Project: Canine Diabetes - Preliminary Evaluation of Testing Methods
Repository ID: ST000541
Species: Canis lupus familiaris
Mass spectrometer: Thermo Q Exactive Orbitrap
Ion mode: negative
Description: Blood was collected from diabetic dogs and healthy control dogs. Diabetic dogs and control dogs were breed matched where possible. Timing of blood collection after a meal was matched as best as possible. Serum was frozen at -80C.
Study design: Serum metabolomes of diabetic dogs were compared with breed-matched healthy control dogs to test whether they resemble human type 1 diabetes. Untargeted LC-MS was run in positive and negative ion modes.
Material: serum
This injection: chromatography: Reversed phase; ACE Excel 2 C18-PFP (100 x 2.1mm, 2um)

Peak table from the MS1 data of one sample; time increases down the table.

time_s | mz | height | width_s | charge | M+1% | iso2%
365 | 100.988 | 9.0e4 | 7 | - | - | -
365 | 115.015 | 8.7e4 | 83 | - | - | -
365 | 325.032 | 2.8e5 | 3 | 1 | 14 | -
366 | 92.007 | 1.8e5 | 20 | - | - | -
366 | 825.217 | 1.7e5 | 2 | 1 | 42 | 8
366 | 403.074 | 1.3e5 | 3 | 1 | 20 | -
366 | 155.010 | 1.0e5 | 27 | - | - | -
366 | 247.047 | 9.6e4 | 2 | - | - | -
366 | 127.999 | 8.2e4 | 33 | - | - | -
366 | 625.153 | 5.2e5 | 2 | 1 | 31 | 10
366 | 803.235 | 5.0e5 | 2 | 1 | 49 | 13
366 | 269.089 | 4.7e5 | 3 | 1 | 12 | -
366 | 208.065 | 4.2e5 | 5 | - | - | -
366 | 381.067 | 2.8e5 | 3 | 1 | 16 | -
366 | 571.130 | 2.5e5 | 2 | 1 | 29 | 42
366 | 365.051 | 2.5e5 | 3 | - | - | -
366 | 311.063 | 2.4e5 | 2 | - | - | -
366 | 619.106 | 2.2e5 | 2 | 1 | 30 | 6
366 | 365.085 | 1.2e5 | 3 | - | - | -
366 | 647.132 | 1.2e5 | 2 | 1 | 28 | 10
366 | 284.076 | 1.2e5 | 2 | - | - | -
366 | 581.160 | 1.2e5 | 2 | 1 | 26 | -
366 | 441.021 | 1.0e5 | 3 | - | - | -
366 | 327.029 | 9.6e4 | 3 | - | - | -
366 | 256.081 | 9.1e4 | 2 | - | - | -
366 | 368.084 | 2.5e5 | 3 | - | - | -
366 | 352.090 | 1.4e5 | 2 | - | - | -
366 | 330.069 | 1.3e5 | 2 | - | - | -
366 | 134.023 | 9.0e4 | 2 | - | - | -
366 | 413.003 | 8.3e4 | 3 | 1 | 13 | -
367 | 397.031 | 4.2e5 | 3 | - | - | -
367 | 148.025 | 1.8e5 | 46 | - | - | -
367 | 146.010 | 1.2e5 | 40 | - | - | -
367 | 403.048 | 1.4e5 | 4 | 1 | 16 | -
367 | 149.009 | 8.5e4 | 39 | - | - | -
367 | 92.025 | 1.6e5 | 3 | - | - | -
368 | 201.015 | 8.5e4 | 41 | - | - | -
368 | 298.917 | 1.5e5 | 5 | 1 | 13 | -
369 | 88.965 | 1.5e5 | 13 | - | - | -
371 | 160.026 | 1.1e5 | 13 | - | - | -
371 | 92.025 | 2.0e5 | 5 | - | - | -
372 | 181.037 | 9.6e4 | 3 | - | - | -
372 | 159.066 | 2.7e5 | 3 | - | - | -
373 | 169.098 | 1.0e5 | 4 | - | - | -
374 | 210.972 | 9.7e4 | 3 | - | - | -
374 | 340.043 | 8.9e4 | 2 | - | - | -
374 | 350.072 | 5.4e5 | 2 | 1 | 15 | -
374 | 75.008 | 2.2e5 | 99 | - | - | -
374 | 601.153 | 1.3e5 | 2 | 1 | 34 | 32
374 | 394.061 | 1.3e5 | 2 | 1 | 28 | -
374 | 187.036 | 1.1e5 | 44 | - | - | -
374 | 117.019 | 1.0e5 | 16 | - | - | -
374 | 611.181 | 9.9e4 | 1 | 1 | 26 | -
374 | 418.086 | 9.3e4 | 2 | - | - | -
374 | 126.020 | 8.6e4 | 77 | - | - | -
374 | 412.043 | 8.5e4 | 2 | - | - | -
374 | 318.061 | 5.0e5 | 2 | 1 | 12 | 32
374 | 103.003 | 4.0e5 | 60 | - | - | -
374 | 98.024 | 2.1e5 | 24 | - | - | -
374 | 316.067 | 1.5e5 | 3 | 1 | 16 | -
374 | 226.073 | 8.2e4 | 3 | - | - | -
374 | 565.175 | 7.6e4 | 2 | 1 | 35 | -
374 | 170.092 | 4.3e5 | 3 | - | - | -
374 | 138.031 | 1.9e5 | 47 | - | - | -
374 | 502.089 | 8.4e4 | 2 | - | - | -
374 | 150.041 | 8.4e4 | 2 | - | - | -
375 | 92.025 | 1.9e5 | 2 | - | - | -
375 | 132.995 | 1.5e5 | 3 | - | - | -
375 | 180.067 | 1.4e5 | 4 | - | - | -
375 | 102.019 | 1.3e5 | 80 | - | - | -
375 | 221.941 | 1.2e5 | 6 | - | - | -
375 | 215.033 | 2.5e5 | 5 | 1 | 8 | 30
375 | 238.079 | 9.9e4 | 4 | - | - | -
375 | 294.030 | 5.1e5 | 4 | 1 | 13 | -
375 | 300.047 | 1.6e5 | 4 | 1 | 14 | -
375 | 144.030 | 1.1e5 | 64 | - | - | -
375 | 362.017 | 1.1e5 | 5 | 1 | 19 | -
375 | 142.015 | 1.0e5 | 57 | - | - | -
375 | 114.020 | 2.9e5 | 78 | - | - | -
375 | 97.004 | 2.3e5 | 5 | - | - | -
375 | 118.015 | 2.0e5 | 92 | - | - | -
375 | 92.007 | 1.8e5 | 7 | - | - | -
375 | 148.955 | 1.5e5 | 6 | - | - | -
375 | 171.041 | 1.3e5 | 59 | - | - | -
375 | 310.002 | 1.2e5 | 5 | 1 | 15 | -
375 | 338.019 | 8.0e4 | 4 | - | - | -
375 | 89.024 | 3.7e5 | 30 | - | - | -
375 | 286.984 | 2.1e5 | 5 | - | - | -
375 | 92.025 | 1.9e5 | 2 | - | - | -
376 | 112.004 | 2.0e5 | 55 | - | - | -
376 | 158.009 | 9.7e4 | 42 | - | - | -
376 | 79.957 | 8.3e4 | 3 | - | - | -
376 | 330.974 | 1.6e5 | 5 | - | - | -
376 | 276.955 | 7.4e4 | 5 | - | - | -
376 | 217.989 | 2.1e5 | 4 | - | - | -
377 | 127.015 | 1.3e5 | 252 | - | - | -
377 | 139.015 | 1.2e5 | 58 | - | - | -
377 | 89.010 | 1.2e5 | 6 | - | - | -
377 | 79.957 | 7.5e4 | 2 | - | - | -
377 | 153.031 | 1.0e5 | 68 | - | - | -
377 | 130.015 | 5.8e5 | 58 | - | - | -
377 | 132.030 | 1.7e5 | 77 | - | - | -
377 | 169.025 | 1.3e5 | 61 | - | - | -
377 | 115.999 | 9.2e4 | 51 | - | - | -
377 | 92.025 | 1.9e5 | 2 | - | - | -
378 | 209.007 | 1.3e5 | 3 | - | - | -
378 | 159.030 | 7.9e4 | 3 | - | - | -
378 | 141.019 | 4.2e5 | 3 | 1 | 8 | -
379 | 305.054 | 9.1e4 | 2 | - | - | -
379 | 315.083 | 1.2e5 | 2 | 1 | 21 | -
379 | 203.002 | 8.8e4 | 6 | - | - | -
380 | 92.025 | 1.7e5 | 1 | - | - | -
380 | 92.007 | 1.8e5 | 7 | - | - | -
381 | 157.025 | 1.4e5 | 73 | - | - | -
381 | 254.078 | 6.1e5 | 2 | 1 | 12 | -
381 | 368.071 | 5.0e5 | 2 | 1 | 13 | -
381 | 390.079 | 4.4e5 | 2 | 1 | 15 | -
381 | 346.089 | 3.3e5 | 2 | 1 | 13 | -
381 | 412.061 | 2.0e5 | 2 | 1 | 21 | -
381 | 206.997 | 1.1e5 | 4 | - | - | -
381 | 256.094 | 8.7e4 | 2 | - | - | -
381 | 369.130 | 8.3e4 | 2 | - | - | -
382 | 103.015 | 1.5e5 | 105 | - | - | -
382 | 326.124 | 1.1e5 | 3 | 1 | 18 | -
382 | 116.072 | 1.8e5 | 3 | - | - | -
383 | 159.077 | 2.0e5 | 3 | 1 | 8 | -
383 | 89.010 | 1.1e5 | 5 | - | - | -
384 | 278.064 | 1.2e5 | 2 | 1 | 13 | -
384 | 99.020 | 1.4e5 | 30 | - | - | -
384 | 92.025 | 2.1e5 | 4 | - | - | -
384 | 220.976 | 1.2e5 | 5 | - | - | -
385 | 291.004 | 9.5e4 | 3 | - | - | -
385 | 219.005 | 8.4e4 | 2 | - | - | -
385 | 229.033 | 4.4e5 | 3 | 1 | 6 | -
385 | 220.065 | 1.8e5 | 3 | - | - | -
385 | 273.023 | 1.2e5 | 3 | 1 | 12 | -
386 | 156.067 | 1.1e5 | 12 | - | - | -
387 | 240.928 | 1.3e5 | 74 | - | - | -
387 | 92.025 | 2.0e5 | 4 | - | - | -
388 | 202.018 | 1.2e5 | 3 | 1 | 6 | -
389 | 190.051 | 2.5e5 | 2 | 1 | 14 | -
390 | 207.077 | 6.2e5 | 2 | 1 | 10 | -
390 | 253.083 | 2.8e5 | 3 | 1 | 13 | -
390 | 275.065 | 1.7e5 | 2 | 1 | 12 | -
390 | 173.045 | 2.4e5 | 2 | 1 | 9 | -
391 | 92.025 | 2.0e5 | 5 | - | - | -
393 | 263.107 | 8.1e4 | 2 | - | - | -
395 | 303.083 | 1.3e5 | 2 | - | - | -
395 | 293.054 | 1.2e5 | 2 | - | - | -
397 | 137.036 | 1.5e5 | 73 | 1 | 7 | -
398 | 169.098 | 2.2e5 | 3 | 1 | 9 | -
398 | 286.091 | 1.6e5 | 2 | 1 | 13 | -
398 | 142.087 | 1.5e5 | 3 | 1 | 11 | -
398 | 308.099 | 1.3e5 | 2 | 1 | 16 | -
398 | 185.045 | 1.8e5 | 2 | - | - | -
398 | 277.039 | 1.2e5 | 2 | 1 | 12 | -
398 | 88.965 | 8.5e4 | 4 | - | - | -
398 | 84.009 | 4.3e5 | 83 | 1 | 6 | -
398 | 95.025 | 8.1e4 | 81 | - | - | -
398 | 86.024 | 8.0e4 | 72 | - | - | -
399 | 92.025 | 2.0e5 | 17 | 1 | 6 | -
399 | 92.007 | 1.9e5 | 15 | - | - | -
399 | 219.077 | 1.6e5 | 2 | 1 | 11 | -
400 | 98.024 | 2.3e5 | 60 | - | - | -
401 | 149.028 | 1.5e5 | 2 | - | - | -
401 | 281.089 | 8.0e4 | 2 | - | - | -
401 | 160.842 | 5.7e5 | 52 | 1 | 2 | -
401 | 396.114 | 7.8e4 | 2 | - | - | -
402 | 92.007 | 1.7e5 | 2 | - | - | -
403 | 143.046 | 8.2e4 | 71 | - | - | -
404 | 327.094 | 1.7e5 | 2 | 1 | 13 | -
404 | 96.009 | 1.2e5 | 79 | - | - | -
404 | 97.040 | 9.1e4 | 92 | - | - | -
404 | 225.088 | 4.8e5 | 3 | 1 | 11 | -
404 | 130.087 | 2.2e5 | 2 | - | - | -
404 | 92.007 | 1.6e5 | 4 | - | - | -
405 | 99.020 | 1.5e5 | 52 | - | - | -
405 | 343.089 | 8.3e4 | 2 | - | - | -
405 | 143.071 | 1.8e5 | 2 | - | - | -
407 | 246.992 | 7.6e4 | 4 | - | - | -
407 | 265.083 | 2.6e5 | 2 | 1 | 15 | -
407 | 323.135 | 9.8e4 | 2 | - | - | -
408 | 261.985 | 7.5e4 | 2 | - | - | -
408 | 235.072 | 2.5e5 | 2 | 1 | 18 | -
409 | 284.089 | 1.4e5 | 2 | - | - | -
409 | 330.094 | 1.1e5 | 2 | - | - | -
410 | 245.114 | 2.7e5 | 2 | 1 | 11 | -
410 | 227.104 | 1.1e5 | 2 | - | - | -
410 | 180.041 | 7.5e4 | 62 | - | - | -
410 | 157.051 | 2.3e5 | 2 | 1 | 8 | -
410 | 290.034 | 1.9e5 | 2 | 1 | 13 | -
411 | 123.020 | 1.3e5 | 89 | - | - | -
411 | 155.046 | 8.1e4 | 89 | - | - | -
412 | 187.014 | 1.7e5 | 5 | - | - | -
412 | 159.066 | 9.5e4 | 8 | - | - | -
412 | 182.046 | 9.0e4 | 3 | - | - | -
412 | 131.071 | 5.4e5 | 6 | 1 | 8 | -
412 | 230.997 | 1.5e5 | 3 | 1 | 11 | -
412 | 288.018 | 3.8e5 | 4 | 1 | 12 | -
412 | 238.969 | 1.4e5 | 3 | - | - | -
412 | 241.033 | 8.2e4 | 6 | - | - | -
412 | 186.077 | 1.1e5 | 4 | - | - | -
412 | 219.088 | 1.0e5 | 6 | - | - | -
412 | 115.076 | 8.3e4 | 4 | - | - | -
412 | 259.013 | 2.5e5 | 5 | - | - | -
412 | 219.077 | 1.5e5 | 2 | 1 | 14 | -
412 | 178.977 | 8.4e4 | 81 | - | - | -
413 | 265.030 | 1.1e5 | 5 | - | - | -
413 | 470.152 | 1.0e5 | 2 | 1 | 21 | -
413 | 448.144 | 9.4e4 | 2 | - | - | -
413 | 249.063 | 4.9e5 | 2 | 1 | 12 | -
413 | 233.012 | 4.2e5 | 2 | 1 | 9 | 4
414 | 359.055 | 1.5e5 | 3 | - | - | -
414 | 92.007 | 2.0e5 | 10 | - | - | -
414 | 193.054 | 1.0e5 | 2 | - | - | -
415 | 127.040 | 1.5e5 | 3 | - | - | -
415 | 270.989 | 8.3e4 | 4 | - | - | -
416 | 113.036 | 2.3e5 | 90 | - | - | -
416 | 141.031 | 2.9e5 | 90 | - | - | -
416 | 111.020 | 1.9e5 | 90 | - | - | -
416 | 122.036 | 1.7e5 | 89 | - | - | -
416 | 116.035 | 1.2e5 | 117 | - | - | -
416 | 127.051 | 9.3e4 | 89 | - | - | -
416 | 92.025 | 2.0e5 | 5 | 1 | 6 | -
416 | 107.025 | 1.5e5 | 74 | - | - | -
416 | 176.039 | 1.2e5 | 3 | - | - | -
417 | 174.056 | 1.7e5 | 2 | - | - | -
418 | 229.119 | 2.7e5 | 2 | 1 | 13 | -
418 | 309.109 | 9.0e4 | 2 | - | - | -
420 | 158.082 | 2.8e5 | 2 | 1 | 8 | -
420 | 279.098 | 2.9e5 | 2 | 1 | 15 | -
421 | 188.986 | 5.5e5 | 7 | 1 | 8 | -
422 | 310.116 | 1.4e5 | 2 | 1 | 13 | -
423 | 167.032 | 1.1e5 | 2 | - | - | -
423 | 306.119 | 9.3e4 | 2 | - | - | -
424 | 276.049 | 4.4e5 | 2 | 1 | 11 | -
424 | 125.036 | 2.0e5 | 101 | - | - | -
424 | 266.020 | 1.2e5 | 2 | - | - | -
425 | 244.038 | 9.6e4 | 2 | 1 | 21 | 41
425 | 338.019 | 7.6e4 | 2 | - | - | -
425 | 275.088 | 2.7e5 | 2 | 1 | 10 | -
426 | 116.072 | 1.3e5 | 2 | - | - | -
426 | 288.040 | 7.7e4 | 2 | - | - | -
426 | 226.070 | 2.5e5 | 2 | 1 | 7 | -
426 | 227.104 | 2.5e5 | 2 | 1 | 10 | -
426 | 92.025 | 1.6e5 | 3 | - | - | -
427 | 233.012 | 1.6e5 | 3 | 1 | 9 | -
428 | 176.075 | 3.3e5 | 2 | 1 | 11 | 5
428 | 245.114 | 2.9e5 | 2 | 1 | 12 | -
429 | 108.020 | 1.1e5 | 90 | - | - | -
429 | 92.025 | 1.7e5 | 6 | 1 | 6 | -
429 | 136.052 | 1.3e5 | 93 | - | - | -
429 | 259.130 | 3.4e5 | 2 | 1 | 13 | -
429 | 308.117 | 9.5e4 | 2 | - | - | -
430 | 165.030 | 1.1e5 | 2 | - | - | -
430 | 203.002 | 3.3e5 | 3 | 1 | 7 | 6
431 | 253.119 | 4.6e5 | 2 | 1 | 14 | -
431 | 204.981 | 3.8e5 | 3 | 1 | 6 | -
431 | 279.102 | 3.5e5 | 2 | 1 | 13 | -
431 | 302.068 | 1.2e5 | 2 | - | - | -
432 | 233.012 | 1.7e5 | 4 | 1 | 8 | -
432 | 229.156 | 8.4e4 | 2 | - | - | -
432 | 199.061 | 1.3e5 | 2 | - | - | -
433 | 245.114 | 3.3e5 | 2 | 1 | 12 | -
433 | 227.104 | 8.7e4 | 2 | - | - | -
434 | 219.087 | 2.6e5 | 2 | 1 | 9 | -
434 | 328.995 | 1.7e5 | 3 | 1 | 16 | -
434 | 352.992 | 1.6e5 | 2 | 1 | 14 | -
434 | 157.051 | 2.7e5 | 2 | 1 | 7 | -
434 | 274.976 | 2.6e5 | 2 | 1 | 9 | 32
434 | 346.975 | 2.3e5 | 2 | 1 | 11 | -
434 | 137.060 | 2.1e5 | 2 | - | - | -
434 | 313.057 | 2.0e5 | 2 | 1 | 19 | -
434 | 457.025 | 1.3e5 | 2 | 1 | 16 | -
434 | 141.056 | 1.2e5 | 2 | - | - | -
434 | 79.957 | 1.0e5 | 2 | - | - | -
434 | 123.902 | 2.8e5 | 14 | - | - | -
434 | 144.067 | 2.4e5 | 4 | 1 | 9 | -
434 | 125.900 | 1.8e5 | 14 | - | - | -
434 | 92.025 | 1.5e5 | 1 | - | - | -
435 | 261.007 | 2.0e5 | 3 | 1 | 12 | -
435 | 180.924 | 8.8e4 | 6 | - | - | -
435 | 136.863 | 6.0e5 | 8 | - | - | -
436 | 383.121 | 9.1e4 | 2 | 1 | 16 | -
436 | 190.054 | 5.7e5 | 2 | 1 | 10 | 4
436 | 223.798 | 8.3e4 | 6 | 1 | 13 | -
437 | 98.024 | 1.8e5 | 8 | - | - | -
438 | 114.936 | 8.3e4 | 14 | - | - | -
438 | 92.007 | 1.9e5 | 32 | - | - | -
438 | 280.086 | 7.7e4 | 2 | 1 | 18 | -
439 | 99.045 | 2.0e5 | 2 | 1 | 7 | -
439 | 143.035 | 1.6e5 | 3 | - | - | -
439 | 143.071 | 1.1e5 | 2 | - | - | -
439 | 187.061 | 1.1e5 | 2 | - | - | -
440 | 252.088 | 1.0e5 | 2 | 1 | 18 | -
440 | 281.112 | 2.2e5 | 2 | 1 | 15 | -
440 | 302.034 | 9.8e4 | 3 | 1 | 11 | -
440 | 128.035 | 8.3e4 | 4 | - | - | -
440 | 349.125 | 7.6e4 | 2 | - | - | -
440 | 216.981 | 2.5e5 | 3 | 1 | 9 | -
441 | 92.025 | 1.4e5 | 7 | - | - | -
443 | 125.025 | 1.5e5 | 2 | - | - | -
443 | 240.979 | 7.4e4 | 5 | - | - | -
443 | 212.002 | 1.6e5 | 4 | - | - | -
444 | 98.024 | 1.6e5 | 3 | - | - | -
444 | 215.056 | 1.9e5 | 2 | 1 | 12 | -
444 | 365.135 | 2.7e5 | 2 | 1 | 22 | -
445 | 96.960 | 3.1e5 | 2 | - | - | -
445 | 190.054 | 6.2e5 | 2 | 1 | 10 | 5
445 | 187.014 | 3.2e5 | 5 | 1 | 10 | 36
445 | 281.101 | 1.8e5 | 3 | - | - | -
445 | 327.001 | 1.2e5 | 5 | - | - | -
445 | 230.997 | 8.0e4 | 3 | - | - | -
445 | 274.986 | 7.6e4 | 4 | - | - | -
446 | 186.077 | 1.7e5 | 5 | - | - | -
446 | 115.076 | 9.6e4 | 5 | - | - | -
446 | 113.061 | 8.9e4 | 6 | - | - | -
446 | 251.104 | 8.1e4 | 2 | - | - | -
446 | 259.013 | 4.8e5 | 5 | 1 | 11 | -
446 | 98.024 | 1.7e5 | 58 | - | - | -
446 | 329.122 | 9.3e4 | 4 | - | - | -
446 | 219.087 | 8.6e4 | 7 | - | - | -
446 | 332.150 | 4.9e5 | 2 | 1 | 19 | -
446 | 217.018 | 3.9e5 | 4 | 1 | 9 | 5
446 | 246.077 | 3.1e5 | 2 | 1 | 13 | -
446 | 274.039 | 3.0e5 | 2 | 1 | 13 | -
446 | 202.087 | 2.9e5 | 2 | 1 | 16 | -
446 | 265.030 | 2.0e5 | 5 | - | - | -
446 | 110.025 | 1.7e5 | 6 | - | - | -
446 | 131.060 | 1.7e5 | 4 | - | - | -
446 | 403.166 | 1.2e5 | 1 | 1 | 30 | -
447 | 162.839 | 5.4e5 | 18 | - | - | -
447 | 164.836 | 1.7e5 | 11 | - | - | -
447 | 170.871 | 8.0e4 | 10 | - | - | -
447 | 203.997 | 1.2e5 | 3 | - | - | -
447 | 151.040 | 2.9e5 | 3 | - | - | -
447 | 305.963 | 1.1e5 | 2 | - | - | -
448 | 221.093 | 9.2e4 | 2 | - | - | -
448 | 204.030 | 2.0e5 | 2 | 1 | 12 | -
448 | 247.028 | 1.3e5 | 2 | 1 | 15 | -
448 | 299.071 | 1.2e5 | 2 | 1 | 13 | -
448 | 230.103 | 2.0e5 | 2 | 1 | 9 | -
448 | 239.009 | 1.7e5 | 2 | 1 | 14 | 35
448 | 311.009 | 1.4e5 | 2 | 1 | 14 | -
448 | 317.025 | 9.2e4 | 2 | 1 | 15 | -
449 | 158.979 | 1.5e5 | 78 | - | - | -
449 | 202.109 | 8.5e4 | 2 | - | - | -
449 | 259.130 | 1.0e5 | 2 | 1 | 14 | -
450 | 180.900 | 8.2e4 | 78 | - | - | -
450 | 279.099 | 1.3e5 | 2 | 1 | 14 | -
451 | 146.939 | 2.9e5 | 79 | - | - | -
451 | 304.914 | 1.1e5 | 71 | - | - | -
451 | 180.973 | 4.1e5 | 80 | - | - | -
451 | 227.104 | 2.5e5 | 2 | 1 | 12 | -
451 | 216.067 | 1.5e5 | 2 | 1 | 16 | -
451 | 411.127 | 1.1e5 | 2 | 1 | 20 | -
451 | 172.077 | 9.1e4 | 2 | - | - | -
451 | 262.072 | 9.1e4 | 2 | 1 | 20 | -
452 | 145.051 | 1.8e5 | 3 | 1 | 6 | -
452 | 208.062 | 1.1e5 | 2 | - | - | -
452 | 185.045 | 1.0e5 | 2 | - | - | -
452 | 252.979 | 7.8e4 | 3 | - | - | -
452 | 164.927 | 5.2e5 | 71 | - | - | -
452 | 234.974 | 1.0e5 | 3 | 1 | 12 | -
452 | 166.924 | 1.7e5 | 72 | - | - | -
452 | 164.957 | 1.1e5 | 88 | - | - | -
452 | 232.915 | 8.3e4 | 68 | - | - | -
453 | 261.007 | 8.9e4 | 2 | - | - | -
453 | 245.990 | 1.2e5 | 3 | - | - | -
454 | 242.943 | 4.5e5 | 73 | - | - | -
454 | 190.928 | 4.2e5 | 79 | - | - | -
454 | 92.928 | 7.7e4 | 74 | - | - | -
454 | 157.051 | 3.6e5 | 2 | 1 | 7 | -
454 | 174.056 | 3.3e5 | 2 | - | - | -
454 | 172.098 | 1.3e5 | 2 | - | - | -
454 | 310.931 | 9.8e4 | 58 | - | - | -
454 | 169.051 | 8.4e4 | 2 | - | - | -
454 | 92.025 | 1.4e5 | 22 | - | - | -
454 | 144.046 | 1.4e5 | 2 | - | - | -
455 | 222.077 | 5.3e5 | 2 | - | - | -
455 | 246.992 | 3.4e5 | 4 | - | - | -
455 | 178.949 | 8.7e4 | 74 | - | - | -
455 | 199.059 | 8.2e4 | 2 | - | - | -
455 | 131.071 | 6.3e5 | 2 | 1 | 8 | -
455 | 106.041 | 3.1e5 | 108 | - | - | -
455 | 248.960 | 1.3e5 | 71 | - | - | -
456 | 316.084 | 8.8e4 | 2 | - | - | -
456 | 295.091 | 1.4e5 | 2 | - | - | -
456 | 109.041 | 1.9e5 | 100 | - | - | -
456 | 245.103 | 1.7e5 | 2 | - | - | -
456 | 401.028 | 7.6e4 | 1 | - | - | -
456 | 164.047 | 7.5e4 | 81 | - | - | -
456 | 129.976 | 7.5e4 | 10 | - | - | -
456 | 170.082 | 5.9e5 | 2 | 1 | 7 | -
456 | 152.047 | 1.9e5 | 80 | - | - | -
456 | 311.075 | 1.5e5 | 1 | - | - | -
456 | 336.059 | 1.1e5 | 3 | 1 | 26 | -
456 | 140.047 | 9.8e4 | 72 | - | - | -
456 | 175.025 | 9.6e4 | 5 | - | - | -
456 | 264.061 | 9.3e4 | 3 | - | - | -
